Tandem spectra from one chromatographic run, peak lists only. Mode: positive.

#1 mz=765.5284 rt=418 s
139.0465 115
158.9601 139
204.2146 107
242.9288 128
249.1099 102
250.1917 112
271.8900 92
389.1763 97
422.2310 99
430.1368 128
458.7790 115
481.3415 110
507.1307 99
516.2391 94
609.3758 89
613.6776 125
633.1223 102
643.9605 89
651.0204 118
723.4099 92
762.4113 120
765.5302 999

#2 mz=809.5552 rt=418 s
177.0138 393
269.8689 393
275.0960 340
306.9008 361
312.1744 404
320.8388 319
338.8641 542
369.1949 414
371.1364 308
379.2980 478
441.1532 319
447.1388 553
455.1370 372
491.0490 372
534.7486 372
558.6720 330
572.7694 436
600.3252 425
633.4228 372
650.9443 436
807.4058 319
809.5518 999

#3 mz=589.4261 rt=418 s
184.8907 176
188.9008 67
242.8450 87
273.1911 65
275.1058 89
282.2759 92
282.3027 104
283.2834 124
310.2747 72
310.2993 65
346.7871 82
363.2681 80
370.3583 117
393.2021 99
434.9379 104
459.3546 80
470.8493 82
490.3963 89
546.6517 67
587.4137 65
587.5439 65
589.4277 999

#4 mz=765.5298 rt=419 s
145.0597 238
159.0303 213
243.9411 231
313.1175 256
320.8494 201
331.3223 244
357.1637 195
386.8160 177
393.8350 207
421.9324 201
427.8278 238
450.8669 225
459.2138 201
460.0928 219
463.3645 219
490.8195 183
495.8459 207
535.3286 189
537.2690 244
588.0941 213
762.3232 207
765.5343 999

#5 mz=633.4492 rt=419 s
115.8612 195
128.9522 165
158.9650 135
184.8901 138
217.0793 135
226.9543 135
262.1754 150
286.1817 146
288.9832 131
301.1435 142
309.1154 123
343.1385 153
347.1022 127
357.1449 153
385.8732 142
485.8188 191
567.0248 123
569.3021 127
578.3464 131
587.2931 168
629.0820 135
633.4547 999

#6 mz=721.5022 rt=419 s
184.8847 91
209.0928 71
226.9603 91
237.9753 81
295.0884 71
310.8394 73
317.1949 77
333.0999 73
365.0989 77
371.1712 91
384.8378 79
391.7719 85
400.9927 98
423.8356 71
431.8097 98
468.8863 85
503.1454 71
533.1342 87
548.1092 71
649.3607 87
686.4538 108
721.5040 999

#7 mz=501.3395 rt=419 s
158.9600 238
175.9535 177
233.1032 190
358.2629 224
367.2012 360
383.1919 217
385.1815 197
457.0837 136
486.8283 184
498.2021 265
499.3688 279
501.3469 999

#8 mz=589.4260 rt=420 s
179.0293 238
214.1071 171
251.1211 217
260.0846 192
281.0099 134
301.1329 167
333.1833 205
334.1540 138
334.2122 176
385.1852 150
413.8033 155
414.7958 159
415.1161 209
416.0533 138
434.4771 138
447.3447 171
487.9178 138
503.3952 150
539.9940 155
550.0911 142
587.4520 150
589.4232 999

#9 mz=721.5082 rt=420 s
154.9975 121
171.0275 107
219.9685 129
225.0870 144
261.1514 87
300.7911 115
305.0450 110
312.8532 87
372.1644 96
410.8449 118
424.9137 121
426.1742 129
469.3171 98
482.6826 101
494.6630 169
579.8740 166
596.8819 141
600.6807 101
677.0474 96
685.4161 107
719.5388 113
721.5102 999

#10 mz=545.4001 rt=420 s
113.9708 130
116.0326 99
156.1444 112
160.9864 143
176.1382 127
229.9112 109
255.0728 109
271.1158 109
289.1793 133
293.0745 99
296.9066 118
350.1940 81
365.0074 102
373.1749 164
373.7018 102
413.2245 109
427.1238 124
487.4431 115
525.8154 140
529.3768 149
531.8158 133
545.4020 999

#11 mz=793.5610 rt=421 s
121.0752 211
156.9512 166
167.9415 191
177.1275 181
184.8927 220
216.9297 269
245.0769 186
267.0999 191
320.2114 299
354.8577 171
360.6967 225
388.8540 206
413.3094 284
488.9250 166
519.0508 211
522.2025 211
531.0220 264
595.2054 201
639.4777 181
683.7289 176
726.5282 230
793.5627 999

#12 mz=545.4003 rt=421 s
98.9180 162
127.8269 65
140.1564 187
156.1370 158
177.1674 154
184.8901 158
212.9120 130
213.9005 175
234.0980 53
245.1051 69
252.8811 158
306.8241 106
349.1893 162
382.9893 162
390.8703 138
447.2102 171
475.2908 106
486.6659 162
486.7844 179
535.5173 106
543.8400 219
545.4003 999

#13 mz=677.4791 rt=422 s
140.0810 65
172.1069 72
226.9513 96
235.8003 76
241.0988 103
252.8685 65
268.8431 62
315.9661 103
319.2578 82
322.9742 83
340.9409 83
351.8088 103
371.1554 65
381.1142 65
407.2424 69
413.2652 72
447.9091 62
609.7442 67
618.4296 62
657.1132 71
662.6554 74
677.4774 999

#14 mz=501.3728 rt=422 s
115.9598 95
116.0541 85
129.9940 100
140.9611 98
158.9625 103
184.8874 106
185.8901 85
204.2430 132
214.1189 87
222.2712 106
223.9837 90
257.2007 95
277.8327 111
319.3325 111
367.3652 119
384.6582 87
387.2781 114
417.1342 119
433.7723 92
499.3266 130
499.6024 82
501.3741 999

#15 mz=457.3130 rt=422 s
135.0043 666
151.1561 999
175.1070 710
184.8901 710
247.0158 843
295.1978 932
303.7083 178
313.1879 977
348.1970 688
357.3782 466
379.1584 755
397.1797 777
412.3027 733
413.1559 755

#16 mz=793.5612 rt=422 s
106.9515 224
158.9675 185
184.8901 246
221.8886 185
226.9453 242
242.9163 128
291.0678 163
293.1190 163
321.8627 132
332.8529 172
344.8255 163
358.3006 220
385.1761 180
449.8742 220
450.1825 189
454.8312 132
456.8327 198
575.4112 141
654.9008 158
746.7421 150
789.8570 136
793.5660 999

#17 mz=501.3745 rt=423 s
158.9600 62
301.1746 35
324.2632 121
372.1262 86
388.7679 13
398.1640 78
445.2300 96
458.3314 86
501.3814 999

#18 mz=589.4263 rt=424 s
141.0486 51
162.2035 48
249.1507 54
260.9425 50
287.1995 50
299.0644 48
300.7637 44
310.1486 50
320.1262 60
323.1460 42
331.1666 44
332.0691 46
365.7990 42
395.2187 42
529.3497 50
546.0005 51
551.3245 48
569.3496 47
576.7059 44
587.5296 98
587.5634 51
589.4230 999

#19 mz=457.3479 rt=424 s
123.0809 297
129.9917 221
136.9096 171
141.0982 190
182.9709 278
184.8847 196
235.8982 278
331.2173 177
443.6607 63
457.3509 999

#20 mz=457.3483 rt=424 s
126.0665 114
128.8709 38
139.0441 169
158.9575 111
175.1097 176
226.2024 80
251.0425 131
285.1524 124
288.1617 90
395.3256 118
407.0858 131
412.4281 135
432.1614 225
451.9834 59
454.3094 135
455.1582 66
455.2007 107
457.3479 999

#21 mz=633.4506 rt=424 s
184.8847 135
214.9615 123
228.0652 215
290.8777 138
301.1539 131
333.9469 154
346.8354 138
353.2664 165
368.8011 88
383.1608 165
384.1823 158
405.4691 69
454.8441 81
547.4199 104
551.7639 127
563.3862 161
573.3840 169
598.9264 188
610.2654 119
622.1674 131
630.0061 58
633.4518 999

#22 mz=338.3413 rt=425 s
108.0783 146
109.0634 139
110.0947 274
114.0901 153
121.0731 173
142.9412 132
150.0956 312
150.1277 215
152.1040 163
159.0655 132
165.0934 156
194.0814 156
195.0611 160
195.0871 333
196.0941 132
208.9346 149
210.1158 156
211.0863 135
224.1268 999
228.8654 135
261.2610 153
336.2512 517

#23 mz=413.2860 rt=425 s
143.0840 600
150.1228 959
218.1011 719
256.1008 999
297.2939 959
311.2994 340
324.8549 639
367.6667 520
374.2525 639
398.2475 639
411.2407 659

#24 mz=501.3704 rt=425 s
160.9613 57
183.1002 151
189.1006 177
214.9615 177
218.1040 213
230.9326 140
242.9288 213
243.9039 26
275.8723 193
282.9485 161
308.0595 140
320.1476 208
341.2461 151
370.7722 193
382.7168 177
439.2448 151
440.3300 109
457.0285 62
457.3051 208
463.4204 146
464.2013 140
501.3701 999

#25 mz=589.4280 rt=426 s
111.0806 56
184.8887 124
216.9152 48
227.0804 42
230.9296 42
241.8474 54
249.1539 51
252.8844 52
344.1385 46
347.8815 39
375.8907 44
385.1738 43
399.7463 55
400.4032 64
463.2062 56
467.7838 50
544.7410 59
568.5522 44
578.7056 72
583.7054 46
587.5490 50
589.4310 999

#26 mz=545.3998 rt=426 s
129.1671 51
160.0686 56
197.9744 39
213.1125 46
246.3027 30
251.1844 48
253.8824 38
265.1001 46
333.7724 47
335.1880 58
367.3234 32
378.7711 44
383.0791 32
448.8365 30
464.3463 37
501.4728 63
520.3171 28
523.5956 39
534.8959 60
543.1627 45
543.3967 37
545.4003 999

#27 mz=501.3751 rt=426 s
143.9997 225
158.9660 197
185.8902 188
226.9484 124
250.9164 64
252.8812 174
279.1581 142
281.1136 142
286.0270 156
323.9444 128
325.8458 211
389.4001 110
415.2706 147
441.3413 115
443.4135 215
458.1483 170
463.1762 165
476.0593 110
487.3380 188
499.5715 156
501.3737 999

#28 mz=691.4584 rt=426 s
106.9330 145
142.9364 154
185.8929 191
197.9772 177
201.1036 164
221.9746 245
226.9484 150
233.1489 136
247.2005 209
264.9284 132
314.8457 204
341.2241 141
359.8735 250
389.3962 132
413.2572 141
421.2215 150
465.2432 164
557.8632 136
614.8911 186
623.2055 132
645.4595 154
691.4553 999

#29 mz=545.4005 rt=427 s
155.0495 52
156.1021 38
174.0130 52
216.9238 40
232.8965 63
239.7562 56
265.1096 48
285.1724 38
324.9479 47
325.2745 46
399.7938 55
402.6842 35
404.2674 54
440.0582 51
449.3085 46
464.6805 55
484.2143 41
487.3200 39
495.0438 37
507.3595 42
531.7378 48
545.4017 999

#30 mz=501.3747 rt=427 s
169.9724 48
235.2260 37
242.9876 59
244.2644 67
247.1972 36
251.2978 32
253.8726 45
256.2949 54
267.1129 50
268.0831 32
284.8196 31
297.0540 62
313.2441 39
329.1376 57
362.7219 44
368.0940 36
382.9541 45
396.1211 53
406.9129 36
407.4792 41
411.1879 31
501.3761 999

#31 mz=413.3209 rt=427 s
171.1108 955
207.0715 955
283.2598 674
296.8997 782
311.2500 782
339.1131 608
371.1591 825
376.3420 999
410.3770 695

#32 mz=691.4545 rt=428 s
179.0293 480
218.1156 360
226.9530 480
271.8865 370
309.2762 370
311.3030 400
311.7137 390
313.1948 480
324.2379 559
331.2968 360
339.2010 340
385.1774 480
414.2528 350
422.5170 440
508.7547 380
555.2427 420
622.4698 380
625.2836 480
647.8853 340
688.4626 350
689.3559 350
691.4539 999

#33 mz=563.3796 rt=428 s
105.0865 360
142.9673 225
173.0874 333
184.8819 270
185.8846 324
206.0360 441
213.1355 468
226.9452 297
240.2095 360
252.8715 243
282.2825 468
346.7869 414
398.3107 288
425.2338 468
449.3549 495
478.3415 459
504.3155 288
505.2367 423
560.3900 333
560.4277 297
561.3942 648
563.3837 999

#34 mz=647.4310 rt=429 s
182.9116 284
213.1588 200
226.9587 369
236.8711 254
250.8689 277
277.2159 223
284.8095 307
296.9923 315
311.1201 254
340.3604 415
365.9435 361
383.1878 261
385.1735 254
457.3346 254
475.2776 384
562.3612 207
567.7310 307
613.3665 261
645.4200 346
645.4913 192
645.7189 292
647.4299 999

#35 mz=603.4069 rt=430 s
170.0946 186
181.0592 85
229.0040 149
263.1271 165
285.2668 175
291.8971 207
384.0108 175
430.2687 186
442.0150 175
465.1918 165
469.3824 276
470.2064 154
511.7180 133
511.8576 202
595.8619 64
603.4075 999

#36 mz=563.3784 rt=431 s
107.9646 230
129.9895 195
136.9074 195
142.9317 175
158.9626 375
171.0694 200
173.0719 180
184.8881 315
197.0653 230
204.1095 185
233.9885 220
240.8735 245
250.9102 195
281.2939 175
282.2757 245
291.2820 200
329.7919 180
390.2294 210
542.3746 215
559.3970 200
561.3823 539
563.3805 999

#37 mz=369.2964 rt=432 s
218.1157 759
242.8449 759
251.0928 579
307.0192 839
324.3527 999
327.9867 220
329.1737 739
367.2125 420

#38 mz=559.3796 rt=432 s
149.9606 25
176.0590 226
184.8846 186
218.9277 151
253.0266 236
267.0414 156
292.2403 226
305.2502 191
315.1316 231
320.3362 191
355.8708 176
373.8712 156
383.0359 196
383.1645 171
462.5593 211
462.9360 105
496.1050 25
513.1187 55
519.7585 256
555.5242 125
556.5238 201
559.3880 999

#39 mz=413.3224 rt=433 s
129.9894 336
160.1062 510
247.0908 449
261.7725 449
309.1117 418
325.3283 438
333.0415 102
366.2785 265
367.4031 347
408.1222 306
409.1763 285
410.0706 275
413.3208 999

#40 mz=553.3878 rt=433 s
115.9658 187
117.9572 198
162.1197 193
215.0897 239
224.0669 208
263.2139 187
290.7281 229
296.3375 234
298.3452 156
311.2921 182
312.1354 198
312.1793 156
313.1819 999
313.3004 219
314.1830 250
317.9431 193
324.8402 229
330.8368 172
333.0634 286
385.1695 250
453.9400 172
551.3615 172

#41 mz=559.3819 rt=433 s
171.0666 160
197.9686 173
213.8858 178
281.1733 173
281.2868 178
282.2781 196
283.2765 164
295.8306 178
331.7352 141
339.2486 201
371.1820 150
398.2749 205
433.2747 192
452.1903 155
464.3116 173
513.3801 224
520.3302 160
527.3043 178
542.9256 173
557.3456 160
557.3973 164
559.3897 999

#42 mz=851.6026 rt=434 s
132.9837 196
164.9142 201
227.9538 215
283.2564 177
301.2089 210
301.2745 177
308.8842 233
366.8959 205
392.9031 191
448.0521 168
452.1861 173
471.9769 243
559.5468 173
566.6785 187
571.2885 173
587.0901 219
593.1629 229
617.0293 173
668.1330 177
807.9984 313
808.0220 345
851.6034 999

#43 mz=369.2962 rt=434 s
171.0069 95
211.8969 95
262.7302 361
283.2568 266
298.1532 409
322.1380 352
324.3340 447
339.6892 105
367.1710 352
369.2961 999

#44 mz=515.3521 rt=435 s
132.0902 253
135.0090 164
172.1149 194
187.1297 189
199.9481 199
208.8772 174
219.0605 194
221.1067 184
226.9575 60
312.7516 219
340.9339 159
404.2359 164
418.2409 154
418.7376 169
444.3907 159
456.1952 164
469.3221 70
470.3790 249
481.7304 194
481.8003 144
513.3492 273
515.3517 999

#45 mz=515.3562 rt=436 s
109.8777 77
158.9652 683
183.1057 77
195.0644 196
197.9689 359
242.8360 273
245.0462 239
253.0650 265
260.1107 376
281.0403 316
290.9527 341
322.8851 213
371.1635 401
395.3180 265
419.9483 171
435.3245 324
473.6742 43
513.2682 299
515.3527 999

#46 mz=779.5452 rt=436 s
132.9908 395
136.0796 338
229.8120 282
243.9507 403
285.9161 314
306.9011 298
320.8640 403
335.2287 362
342.8772 314
347.7741 250
371.1750 379
399.2096 258
400.2203 346
419.2919 298
508.1182 314
539.8516 314
566.7499 290
581.8608 274
693.9877 387
694.4877 290
694.9756 322
779.5446 999

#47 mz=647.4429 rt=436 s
161.1231 809
184.8849 619
195.9215 777
221.0654 571
260.9524 999
280.0103 809
288.9226 539
290.9153 634
335.2279 650
336.2279 587
346.8764 571
347.1656 602
422.3377 840
428.3224 650
456.8374 619
561.3949 602
603.4263 666
613.3970 698
631.4512 634
645.2395 619
645.3204 619
645.4957 539

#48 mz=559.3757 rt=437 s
136.9144 703
140.9991 814
173.0877 758
173.1060 832
184.8822 999
215.0346 629
216.9183 647
220.9322 703
252.8719 573
253.8604 573
258.8700 518
262.8658 536
288.9192 684
324.2492 703
331.1705 906
341.1508 814
355.1846 351
470.9794 463
517.3345 481
556.3546 980
557.3654 518
557.4453 407

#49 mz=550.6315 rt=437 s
116.9630 473
184.8861 754
221.1512 736
226.9426 614
229.9237 701
236.9634 999
298.3416 614
313.1813 561
314.1894 946
324.2205 806
358.3123 631
366.9690 719
382.8768 473
389.8286 666
399.2136 438
431.9467 561
464.2609 824
473.3321 824
500.9563 491
548.3521 824
548.4360 491
550.6351 841

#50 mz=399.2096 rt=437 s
100.0716 376
120.0875 435
123.1185 356
133.0688 485
137.0005 514
140.1306 267
152.0703 465
156.1421 514
164.1077 415
178.1225 317
186.8847 287
189.0103 326
194.1203 425
210.1159 445
211.1268 109
213.9967 366
241.0341 445
243.0784 247
260.1620 297
283.2567 475
283.7561 168
399.2069 999

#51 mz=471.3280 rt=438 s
116.0520 176
123.0456 119
152.0703 107
172.1180 97
174.1208 55
175.0334 142
184.8843 179
208.0667 77
216.8684 102
229.8300 85
232.2078 87
239.1436 82
257.2456 102
288.0266 119
307.0893 65
343.8063 80
347.8407 85
413.3342 87
431.1608 94
439.1823 92
469.3176 144
471.3294 999

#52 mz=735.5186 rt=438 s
107.9666 184
131.9987 122
173.0981 162
195.1115 140
233.0882 147
255.1589 147
268.8106 122
272.9249 170
321.8665 140
371.1633 173
399.1945 122
412.3919 147
448.8282 133
473.4747 125
479.6837 140
487.3293 122
643.4456 122
725.3975 125
731.5591 177
732.9216 147
733.4983 133
735.5247 999

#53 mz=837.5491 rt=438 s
158.9701 649
167.1173 616
214.9703 982
226.9501 649
252.8844 549
270.9785 599
320.8460 566
325.8135 533
408.1548 533
414.8368 549
454.7805 566
482.2197 633
483.3524 682
499.8875 699
515.2313 799
519.0332 682
545.8054 733
554.4369 583
562.7252 849
631.9461 733
745.8399 599
807.9943 999

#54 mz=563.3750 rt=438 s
129.9986 339
184.8875 287
204.0725 417
206.1962 252
226.9514 226
273.0597 295
281.3005 287
325.0487 304
357.2016 235
365.1333 391
439.2241 278
493.2657 191
507.2524 321
518.1721 209
553.5328 200
559.3875 374
560.4047 321
561.3050 243
561.3608 165
561.3682 235
561.4065 565
563.3715 999

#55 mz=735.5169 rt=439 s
151.0583 384
158.0555 238
190.1147 225
200.8694 329
216.9211 183
242.8420 250
291.2038 311
298.9234 250
362.7564 189
362.8209 268
372.1648 244
385.7679 183
408.8951 225
433.9135 231
483.3086 274
565.5711 262
576.7587 201
601.6622 207
651.4421 207
733.4714 195
733.5283 207
735.5203 999

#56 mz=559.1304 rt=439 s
135.0159 689
149.0202 465
184.8821 964
186.1291 551
217.8338 775
225.8942 913
227.0264 534
227.0474 999
233.1945 672
235.1652 672
273.2307 723
280.2799 723
283.2634 810
323.1855 534
331.2066 620
346.7910 500
385.1895 586
455.4684 810
467.2330 792
475.1306 637
555.8390 637
559.1312 655

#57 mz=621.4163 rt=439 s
97.9150 395
184.8875 285
227.1314 369
283.2835 235
284.8065 243
313.1881 353
325.1313 302
364.3807 319
371.1479 336
409.3500 344
410.1799 361
424.8485 260
425.3040 235
426.3431 252
515.2538 218
591.3666 411
601.2766 428
601.4914 243
607.3976 252
618.6082 285
619.4456 218
621.4130 999

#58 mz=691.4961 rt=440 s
129.9872 133
216.9270 133
252.8781 168
282.9486 172
308.8741 126
311.2940 183
355.1544 187
381.3289 153
386.1809 149
395.2505 172
403.1800 126
447.7115 149
467.7495 172
477.7850 168
492.0906 175
493.4779 130
539.3478 149
612.8546 160
618.3904 130
621.4083 183
645.6589 149
691.4919 999

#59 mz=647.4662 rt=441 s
107.9646 97
142.9365 125
204.1436 94
240.1357 132
243.9413 94
320.8817 94
321.8308 109
338.2490 92
344.7924 104
352.1824 112
381.7286 130
479.3438 137
508.7103 112
513.2770 102
526.7201 137
541.5776 147
561.3930 135
577.6241 97
603.4068 99
606.4120 109
621.9889 89
647.4630 999

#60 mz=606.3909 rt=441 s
128.9523 256
157.0262 271
184.8932 372
226.9574 232
241.0526 287
268.8433 271
311.3170 325
345.8132 294
363.1053 333
409.8293 349
411.8222 302
426.8200 349
426.9557 263
463.2020 248
514.5223 256
545.5079 271
552.6481 457
602.2433 240
603.4461 999
603.5509 302
603.8954 341
604.4371 395

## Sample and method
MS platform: maXis
Run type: standard
Material: natural product library compound MLS001075552
Method: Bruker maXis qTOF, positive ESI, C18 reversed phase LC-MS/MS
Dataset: NIH Natural Products Library
